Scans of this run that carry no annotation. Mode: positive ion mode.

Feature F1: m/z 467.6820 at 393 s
| Product m/z | Relative intensity |
| ---: | ---: |
| 72.081 | 0.05 |
| 186.150 | 0.10 |
| 254.137 | 0.19 |
| 276.119 | 0.04 |
| 354.189 | 1.00 |

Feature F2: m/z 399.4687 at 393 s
| Product m/z | Relative intensity |
| ---: | ---: |
| 72.081 | 0.05 |
| 186.150 | 0.10 |
| 254.137 | 0.19 |
| 276.119 | 0.04 |
| 354.189 | 1.00 |

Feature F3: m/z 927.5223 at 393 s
| Product m/z | Relative intensity |
| ---: | ---: |
| 314.197 | 0.04 |
| 354.189 | 0.04 |
| 399.285 | 0.04 |
| 467.273 | 1.00 |
| 483.240 | 0.03 |
| 489.255 | 0.12 |
| 911.545 | 0.05 |
| 927.523 | 0.06 |

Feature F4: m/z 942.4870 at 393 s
| Product m/z | Relative intensity |
| ---: | ---: |
| 314.197 | 0.04 |
| 399.285 | 0.04 |
| 467.273 | 1.00 |
| 483.240 | 0.03 |
| 489.255 | 0.12 |
| 911.545 | 0.05 |
| 927.523 | 0.06 |

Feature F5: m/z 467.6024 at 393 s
| Product m/z | Relative intensity |
| ---: | ---: |
| 72.081 | 0.05 |
| 186.150 | 0.10 |
| 254.137 | 0.19 |
| 276.119 | 0.04 |
| 354.189 | 1.00 |

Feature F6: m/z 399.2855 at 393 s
| Product m/z | Relative intensity |
| ---: | ---: |
| 72.081 | 0.08 |
| 186.150 | 0.69 |
| 214.145 | 0.48 |
| 254.137 | 0.06 |
| 314.197 | 0.84 |
| 354.189 | 0.91 |
| 399.285 | 1.00 |

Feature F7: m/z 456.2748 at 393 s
| Product m/z | Relative intensity |
| ---: | ---: |
| 140.057 | 0.05 |
| 156.034 | 0.60 |
| 186.150 | 0.23 |
| 206.086 | 0.17 |
| 208.101 | 0.10 |
| 212.041 | 0.04 |
| 226.113 | 0.04 |
| 242.107 | 0.95 |
| 252.091 | 0.39 |
| 254.137 | 0.03 |
| 270.102 | 1.00 |
| 309.204 | 0.24 |
| 339.134 | 0.06 |
| 353.204 | 0.08 |
| 355.193 | 0.03 |
| 369.171 | 0.07 |
| 387.181 | 0.05 |

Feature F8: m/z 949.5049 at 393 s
| Product m/z | Relative intensity |
| ---: | ---: |
| 214.145 | 0.18 |
| 399.285 | 0.37 |
| 427.280 | 0.10 |
| 445.292 | 0.20 |
| 489.255 | 1.00 |
| 505.227 | 0.04 |
| 911.545 | 0.46 |
| 933.537 | 0.09 |
| 942.492 | 0.07 |
| 945.493 | 0.06 |
| 949.503 | 0.18 |

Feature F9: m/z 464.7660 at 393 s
| Product m/z | Relative intensity |
| ---: | ---: |
| 138.024 | 0.10 |
| 140.057 | 0.05 |
| 156.034 | 0.60 |
| 186.150 | 0.23 |
| 201.048 | 0.04 |
| 206.086 | 0.17 |
| 208.101 | 0.10 |
| 212.041 | 0.04 |
| 225.144 | 0.06 |
| 226.113 | 0.04 |
| 242.107 | 0.95 |
| 252.091 | 0.39 |
| 254.137 | 0.03 |
| 270.102 | 1.00 |
| 271.152 | 0.10 |
| 285.089 | 0.05 |
| 307.193 | 0.03 |
| 309.204 | 0.24 |
| 339.134 | 0.06 |
| 341.176 | 0.06 |
| 353.204 | 0.08 |
| 355.193 | 0.03 |
| 369.171 | 0.07 |
| 387.181 | 0.05 |
| 455.114 | 0.04 |

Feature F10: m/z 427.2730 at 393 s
| Product m/z | Relative intensity |
| ---: | ---: |
| 72.081 | 0.05 |
| 186.150 | 0.10 |
| 254.137 | 0.19 |
| 276.119 | 0.04 |
| 354.189 | 1.00 |

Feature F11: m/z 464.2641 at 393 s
| Product m/z | Relative intensity |
| ---: | ---: |
| 138.024 | 0.10 |
| 140.057 | 0.05 |
| 156.034 | 0.60 |
| 186.150 | 0.23 |
| 201.048 | 0.04 |
| 206.086 | 0.17 |
| 208.101 | 0.10 |
| 212.041 | 0.04 |
| 225.144 | 0.06 |
| 226.113 | 0.04 |
| 240.072 | 0.03 |
| 242.107 | 0.95 |
| 252.091 | 0.39 |
| 254.137 | 0.03 |
| 270.102 | 1.00 |
| 271.152 | 0.10 |
| 285.089 | 0.05 |
| 307.193 | 0.03 |
| 309.204 | 0.24 |
| 339.134 | 0.06 |
| 339.215 | 0.03 |
| 341.176 | 0.06 |
| 353.204 | 0.08 |
| 355.193 | 0.03 |
| 369.171 | 0.07 |
| 387.181 | 0.05 |
| 455.114 | 0.04 |

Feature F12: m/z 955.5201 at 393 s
| Product m/z | Relative intensity |
| ---: | ---: |
| 214.145 | 0.18 |
| 314.197 | 0.31 |
| 399.285 | 0.37 |
| 427.280 | 0.10 |
| 445.292 | 0.20 |
| 483.240 | 0.28 |
| 489.255 | 1.00 |
| 498.204 | 0.03 |
| 505.227 | 0.04 |
| 698.402 | 0.06 |
| 729.354 | 0.07 |
| 911.545 | 0.46 |
| 927.523 | 0.54 |
| 933.537 | 0.09 |
| 942.492 | 0.07 |
| 945.493 | 0.06 |
| 949.503 | 0.18 |
| 955.521 | 0.55 |

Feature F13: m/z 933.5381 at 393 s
| Product m/z | Relative intensity |
| ---: | ---: |
| 186.150 | 0.26 |
| 214.145 | 0.18 |
| 314.197 | 0.31 |
| 399.285 | 0.37 |
| 427.280 | 0.10 |
| 445.292 | 0.20 |
| 483.240 | 0.28 |
| 489.255 | 1.00 |
| 498.204 | 0.03 |
| 499.210 | 0.08 |
| 505.227 | 0.04 |
| 698.402 | 0.06 |
| 729.354 | 0.07 |
| 911.545 | 0.46 |
| 927.523 | 0.54 |
| 933.537 | 0.09 |

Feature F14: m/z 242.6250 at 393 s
| Product m/z | Relative intensity |
| ---: | ---: |
| 108.012 | 0.97 |
| 110.027 | 0.57 |
| 138.024 | 0.87 |
| 156.034 | 1.00 |

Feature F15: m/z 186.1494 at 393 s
| Product m/z | Relative intensity |
| ---: | ---: |
| 72.081 | 0.12 |
| 186.150 | 1.00 |

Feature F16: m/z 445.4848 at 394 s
| Product m/z | Relative intensity |
| ---: | ---: |
| 72.081 | 0.05 |
| 186.150 | 0.10 |
| 254.137 | 0.19 |
| 276.119 | 0.04 |
| 354.189 | 1.00 |

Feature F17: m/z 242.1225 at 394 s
| Product m/z | Relative intensity |
| ---: | ---: |
| 108.012 | 0.97 |
| 110.027 | 0.57 |
| 138.024 | 0.87 |
| 156.034 | 1.00 |

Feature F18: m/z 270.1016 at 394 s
| Product m/z | Relative intensity |
| ---: | ---: |
| 108.012 | 0.97 |
| 110.027 | 0.57 |
| 138.024 | 0.87 |
| 156.034 | 1.00 |

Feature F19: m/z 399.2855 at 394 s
| Product m/z | Relative intensity |
| ---: | ---: |
| 72.081 | 0.05 |
| 186.150 | 0.10 |
| 254.137 | 0.19 |
| 276.119 | 0.04 |
| 354.189 | 1.00 |

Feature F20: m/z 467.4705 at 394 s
| Product m/z | Relative intensity |
| ---: | ---: |
| 72.081 | 0.05 |
| 186.150 | 0.10 |
| 254.137 | 0.19 |
| 276.119 | 0.04 |
| 354.189 | 1.00 |

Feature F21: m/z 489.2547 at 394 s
| Product m/z | Relative intensity |
| ---: | ---: |
| 186.150 | 0.10 |
| 254.137 | 0.19 |
| 276.119 | 0.04 |
| 354.189 | 1.00 |
| 467.273 | 0.29 |
| 489.255 | 0.05 |

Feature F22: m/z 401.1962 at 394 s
| Product m/z | Relative intensity |
| ---: | ---: |
| 108.012 | 0.97 |
| 110.027 | 0.57 |
| 138.024 | 0.87 |
| 156.034 | 1.00 |

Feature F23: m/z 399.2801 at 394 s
| Product m/z | Relative intensity |
| ---: | ---: |
| 72.081 | 0.05 |
| 186.150 | 0.10 |
| 254.137 | 0.19 |
| 276.119 | 0.04 |
| 354.189 | 1.00 |

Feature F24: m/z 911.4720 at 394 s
| Product m/z | Relative intensity |
| ---: | ---: |
| 314.197 | 0.04 |
| 354.189 | 0.04 |
| 399.285 | 0.04 |
| 467.273 | 1.00 |
| 483.240 | 0.03 |
| 489.255 | 0.12 |

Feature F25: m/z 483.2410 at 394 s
| Product m/z | Relative intensity |
| ---: | ---: |
| 186.150 | 0.10 |
| 254.137 | 0.19 |
| 276.119 | 0.04 |
| 354.189 | 1.00 |
| 467.273 | 0.29 |

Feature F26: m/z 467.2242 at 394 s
| Product m/z | Relative intensity |
| ---: | ---: |
| 72.081 | 0.05 |
| 186.150 | 0.10 |
| 254.137 | 0.19 |
| 276.119 | 0.04 |
| 354.189 | 1.00 |

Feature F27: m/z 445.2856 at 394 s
| Product m/z | Relative intensity |
| ---: | ---: |
| 72.081 | 0.05 |
| 186.150 | 0.10 |
| 254.137 | 0.19 |
| 276.119 | 0.04 |
| 354.189 | 1.00 |

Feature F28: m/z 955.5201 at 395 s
| Product m/z | Relative intensity |
| ---: | ---: |
| 186.150 | 0.24 |
| 214.145 | 0.07 |
| 314.197 | 0.08 |
| 399.285 | 0.08 |
| 433.169 | 0.04 |
| 464.267 | 0.11 |
| 464.763 | 0.04 |
| 483.740 | 0.08 |
| 484.243 | 0.18 |
| 545.218 | 0.08 |
| 705.879 | 0.03 |
| 911.545 | 0.25 |
| 927.523 | 1.00 |
| 935.536 | 0.03 |
| 950.507 | 0.39 |
| 955.520 | 0.76 |

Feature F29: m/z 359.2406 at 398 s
| Product m/z | Relative intensity |
| ---: | ---: |
| 359.241 | 1.00 |

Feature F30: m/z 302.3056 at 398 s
| Product m/z | Relative intensity |
| ---: | ---: |
| 268.264 | 1.00 |
| 302.306 | 0.43 |

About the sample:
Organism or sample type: Bacillus
Mass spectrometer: Waters Vion IMS QTof
Study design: Fermentation broths of 20 Bacillus strains were tested for antibacterial activity against a highly lethal Vibrio strain. Strains fall into two phylogenetic groups (B1 and B2), with B2 showing stronger inhibition. Metabolomics with PCA and OPLS-DA was used to find biomarkers of the active group.
This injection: material: fermentation broth supernatant; extract: ethyl acetate; strain: Bacillus phylogenetic group B1; chromatography: Reversed phase; ACQUITY UPLC BEH C18 (50 x 2.1mm,1.7um)
Dataset: Metabolomics and Molecular Networking-Guided Screening of Bacillus-Derived Bioactive Compounds Against a Highly Lethal Vibrio Species
Accession: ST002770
